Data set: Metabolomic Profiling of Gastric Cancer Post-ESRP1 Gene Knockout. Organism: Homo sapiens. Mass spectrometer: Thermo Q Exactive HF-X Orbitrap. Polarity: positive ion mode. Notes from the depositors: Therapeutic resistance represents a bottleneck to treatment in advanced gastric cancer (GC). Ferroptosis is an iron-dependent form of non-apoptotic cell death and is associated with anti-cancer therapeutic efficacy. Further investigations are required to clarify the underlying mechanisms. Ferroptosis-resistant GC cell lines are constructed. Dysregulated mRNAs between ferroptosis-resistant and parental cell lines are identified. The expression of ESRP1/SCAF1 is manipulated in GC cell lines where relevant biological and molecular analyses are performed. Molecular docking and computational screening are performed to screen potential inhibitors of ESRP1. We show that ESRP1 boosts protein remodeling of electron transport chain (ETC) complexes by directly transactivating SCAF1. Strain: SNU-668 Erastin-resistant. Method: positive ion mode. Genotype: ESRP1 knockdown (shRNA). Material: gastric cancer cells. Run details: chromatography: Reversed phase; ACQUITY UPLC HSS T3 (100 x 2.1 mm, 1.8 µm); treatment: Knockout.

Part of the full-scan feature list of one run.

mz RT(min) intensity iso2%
242.1170 6.76 8.1e5 -
356.2635 6.77 1.2e7 -
249.1569 6.77 1.9e6 -
441.2973 6.77 1.9e6 -
188.0704 6.77 1.7e6 -
383.3300 6.77 1.1e6 -
415.3093 6.78 5.4e6 -
102.1480 6.78 1.7e6 -
170.0661 6.78 1.6e6 -
161.0959 6.78 1.1e6 -
88.1093 6.78 8.9e5 -
253.1404 6.78 8.7e5 -
154.0417 6.79 7.6e6 -
524.3701 6.79 5.1e6 -
156.0387 6.79 2.8e6 -
475.3243 6.79 2.6e6 -
102.1242 6.79 2.4e6 -
675.4221 6.79 2.4e6 -
138.9064 6.79 1.2e6 -
205.0970 6.79 1.2e6 -
111.0204 6.79 1.2e6 -
272.7942 6.79 1.0e6 -
419.3139 6.79 1.0e6 -
434.3386 6.79 9.7e5 -
261.1096 6.79 9.1e5 -
317.1144 6.79 8.6e5 -
546.3521 6.79 3.5e6 -
744.5524 6.79 2.8e6 -
653.4398 6.79 2.5e6 -
182.9850 6.79 2.4e6 -
94.0454 6.79 2.1e6 -
151.0351 6.79 2.0e6 -
670.4669 6.79 1.9e6 -
562.3260 6.79 1.4e6 -
421.3278 6.79 1.1e6 -
136.0618 6.79 9.6e5 -
225.8808 6.79 9.0e5 -
691.3962 6.80 2.4e6 -
766.5346 6.80 2.1e6 -
718.5367 6.80 2.0e6 -
